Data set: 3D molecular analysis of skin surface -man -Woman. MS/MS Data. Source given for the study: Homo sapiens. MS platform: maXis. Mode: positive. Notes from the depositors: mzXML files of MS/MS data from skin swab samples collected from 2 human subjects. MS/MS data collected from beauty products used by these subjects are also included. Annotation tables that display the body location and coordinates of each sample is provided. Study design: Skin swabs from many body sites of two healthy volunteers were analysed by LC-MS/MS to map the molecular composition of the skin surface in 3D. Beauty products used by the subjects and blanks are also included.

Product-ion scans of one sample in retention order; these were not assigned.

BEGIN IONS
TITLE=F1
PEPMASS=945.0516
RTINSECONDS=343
273.053 78
289.175 70
335.980 48
394.976 61
401.205 83
405.906 75
492.909 67
525.092 52
547.918 69
568.769 73
585.013 78
605.342 100
632.843 48
746.412 64
753.425 62
845.710 78
855.803 56
939.315 55
END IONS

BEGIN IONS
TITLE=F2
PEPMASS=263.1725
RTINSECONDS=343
107.962 65
119.083 59
162.076 23
224.039 46
245.079 49
245.188 66
255.135 12
257.036 61
259.964 55
261.131 100
261.186 53
END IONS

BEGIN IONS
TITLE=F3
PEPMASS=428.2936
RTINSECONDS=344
157.094 100
158.962 65
210.080 48
233.117 46
252.890 70
290.931 25
293.206 49
298.239 65
299.116 35
315.000 81
324.317 63
324.987 46
327.899 67
385.269 22
387.236 44
409.824 40
420.377 43
END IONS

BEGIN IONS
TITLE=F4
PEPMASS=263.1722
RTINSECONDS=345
173.136 38
187.143 33
191.141 26
202.978 29
203.100 21
221.150 32
242.218 24
243.080 43
246.186 13
255.139 30
261.129 100
261.178 20
261.210 19
END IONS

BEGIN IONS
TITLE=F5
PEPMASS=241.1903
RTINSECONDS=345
107.083 45
108.890 24
125.061 63
133.089 26
151.109 55
153.128 43
173.838 7
195.137 100
196.089 20
197.150 42
198.134 47
207.046 65
219.013 62
223.167 51
239.131 41
239.165 49
END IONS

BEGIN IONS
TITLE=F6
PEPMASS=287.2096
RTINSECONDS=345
101.055 50
117.066 51
147.016 70
155.083 55
177.130 43
189.163 56
201.162 57
219.169 55
229.133 47
230.116 61
231.186 62
249.149 48
251.143 61
253.191 67
262.253 57
269.171 62
285.146 48
285.188 100
END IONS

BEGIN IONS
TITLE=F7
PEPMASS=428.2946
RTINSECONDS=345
138.065 60
157.084 30
203.097 78
226.943 84
249.139 90
253.109 92
292.933 66
299.106 72
338.915 64
357.211 90
380.213 92
385.289 88
401.293 100
425.447 18
END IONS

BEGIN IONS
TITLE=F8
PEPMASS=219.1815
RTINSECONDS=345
109.104 20
117.068 17
159.068 14
173.131 17
190.136 25
202.162 18
217.009 18
217.104 100
217.156 23
END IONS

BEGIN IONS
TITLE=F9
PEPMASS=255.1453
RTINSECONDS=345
165.127 55
193.991 47
195.101 39
197.118 41
213.123 59
215.137 23
215.973 45
217.191 31
220.813 28
236.210 100
237.221 40
253.185 65
END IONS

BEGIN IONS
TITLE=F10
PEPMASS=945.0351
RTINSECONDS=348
233.154 54
238.013 100
299.106 70
300.936 80
339.916 59
364.806 90
367.250 64
415.321 71
432.986 58
440.939 59
474.933 66
605.005 73
687.311 76
722.268 56
771.639 59
843.889 59
867.455 66
941.195 61
END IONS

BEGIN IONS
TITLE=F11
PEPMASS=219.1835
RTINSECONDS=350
112.960 12
145.101 14
149.132 19
151.109 13
163.108 18
167.022 11
173.010 12
174.918 14
176.117 15
176.966 14
179.023 15
182.171 18
190.103 11
195.974 15
202.049 15
207.014 16
217.103 100
217.154 26
END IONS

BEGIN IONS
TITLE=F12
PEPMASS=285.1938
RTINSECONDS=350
93.066 43
107.964 36
125.091 43
133.082 53
137.090 44
144.104 43
149.137 34
167.148 35
183.126 49
191.177 43
203.140 32
224.057 46
242.163 41
247.252 39
253.166 100
258.926 65
260.041 40
265.168 42
END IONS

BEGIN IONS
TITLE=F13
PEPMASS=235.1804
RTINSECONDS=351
154.961 19
158.121 32
167.094 16
196.976 23
212.151 28
233.153 100
END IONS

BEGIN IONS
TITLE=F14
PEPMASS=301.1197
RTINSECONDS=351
148.062 13
165.005 9
165.122 8
239.147 8
241.161 10
243.173 5
257.241 9
258.938 11
279.879 10
285.278 9
299.109 100
299.167 24
299.251 6
301.119 9
END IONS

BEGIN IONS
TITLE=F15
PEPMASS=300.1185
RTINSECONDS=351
153.075 100
161.009 76
195.029 80
211.056 76
220.122 76
241.151 82
258.155 62
279.191 67
286.166 96
287.915 47
291.903 58
298.216 45
298.308 73
END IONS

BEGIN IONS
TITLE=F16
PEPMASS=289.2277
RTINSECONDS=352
135.116 52
141.070 49
142.074 67
157.105 46
171.118 50
175.111 49
201.130 45
201.159 74
219.174 64
220.175 66
229.196 80
231.177 100
233.151 65
247.203 96
249.149 70
269.159 55
271.203 60
287.198 68
END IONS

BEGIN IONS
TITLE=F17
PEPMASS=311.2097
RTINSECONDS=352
96.924 49
120.040 51
141.046 73
165.084 58
182.881 48
212.131 45
218.952 39
249.152 46
250.158 53
271.171 71
279.700 53
281.002 51
286.098 53
289.179 56
299.196 58
308.218 44
309.134 79
309.178 100
END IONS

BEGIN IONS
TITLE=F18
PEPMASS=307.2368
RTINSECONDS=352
119.059 54
171.118 42
195.015 36
200.142 43
204.148 58
223.114 38
239.237 51
249.147 100
266.160 51
266.934 40
282.178 63
293.193 48
305.154 85
305.204 39
END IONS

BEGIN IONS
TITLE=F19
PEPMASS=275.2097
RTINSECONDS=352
99.982 42
140.105 47
157.049 88
158.056 42
159.118 71
175.158 29
189.013 36
214.209 6
218.196 12
219.211 70
233.160 59
257.181 65
257.243 64
273.095 51
273.143 59
273.183 100
273.218 57
END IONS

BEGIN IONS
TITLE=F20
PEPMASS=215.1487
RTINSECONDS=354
159.078 56
172.976 62
177.003 67
180.951 100
189.065 70
213.056 70
213.166 70
END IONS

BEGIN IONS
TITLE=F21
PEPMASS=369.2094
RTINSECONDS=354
95.081 37
152.853 39
179.141 35
191.147 36
201.041 29
225.080 34
232.213 31
245.067 29
257.161 50
275.043 36
277.110 29
307.168 41
309.183 38
321.864 31
323.149 100
323.197 32
325.166 59
351.246 38
END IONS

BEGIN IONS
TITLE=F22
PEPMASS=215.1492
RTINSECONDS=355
92.899 62
96.973 60
102.090 81
103.065 28
133.926 72
165.071 57
175.071 66
192.106 91
213.140 100
END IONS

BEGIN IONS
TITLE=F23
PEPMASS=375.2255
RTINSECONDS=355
121.102 7
150.013 13
157.104 11
222.146 9
261.207 5
307.224 100
307.314 11
308.229 23
309.232 5
310.234 7
323.158 11
330.091 4
332.151 11
369.301 9
373.101 6
373.220 8
END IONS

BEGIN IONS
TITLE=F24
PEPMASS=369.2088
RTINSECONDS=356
105.069 100
147.115 87
178.968 77
204.853 91
220.028 75
228.021 74
230.201 96
266.128 68
277.110 87
292.124 77
306.136 85
307.231 68
311.198 70
323.151 75
327.076 68
351.186 70
367.205 83
367.255 68
END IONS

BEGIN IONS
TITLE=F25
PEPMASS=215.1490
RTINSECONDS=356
111.078 29
119.083 87
130.065 91
175.071 75
178.998 55
179.035 71
189.128 100
198.109 80
213.129 64
213.158 42
213.240 22
END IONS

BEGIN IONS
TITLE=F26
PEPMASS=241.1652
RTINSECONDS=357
95.081 32
117.066 25
119.091 28
121.107 29
157.087 32
175.148 91
176.152 28
177.162 42
178.165 54
188.144 30
203.180 28
212.131 28
221.137 58
221.193 100
222.040 29
222.143 25
230.142 34
239.194 25
END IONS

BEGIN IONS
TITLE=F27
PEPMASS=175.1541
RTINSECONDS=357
105.070 60
107.083 48
116.056 40
117.066 54
119.085 70
122.103 39
131.079 28
133.100 100
134.104 35
135.083 38
143.069 34
146.074 31
147.120 29
151.066 39
159.121 28
166.088 36
169.081 30
173.024 29
END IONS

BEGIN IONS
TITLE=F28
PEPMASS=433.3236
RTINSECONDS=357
177.107 8
197.108 14
215.077 8
215.139 22
216.152 8
239.123 14
241.157 100
241.202 10
242.161 15
243.157 12
259.167 21
298.962 12
307.230 11
338.221 11
347.164 11
391.928 13
404.795 12
431.234 10
END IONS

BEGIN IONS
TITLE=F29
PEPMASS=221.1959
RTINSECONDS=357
111.046 12
111.078 34
122.105 16
125.096 12
134.893 12
135.078 14
135.116 24
136.121 17
141.960 12
142.996 16
144.092 12
149.128 12
150.133 13
163.114 16
175.145 22
176.153 12
189.123 12
219.171 100
END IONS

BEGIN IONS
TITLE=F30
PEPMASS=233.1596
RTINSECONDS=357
90.902 20
105.065 12
121.098 16
149.950 14
161.130 15
170.120 13
191.142 14
192.112 16
193.158 10
208.949 13
215.139 100
215.267 7
216.139 11
217.145 17
231.084 17
231.111 15
231.178 11
END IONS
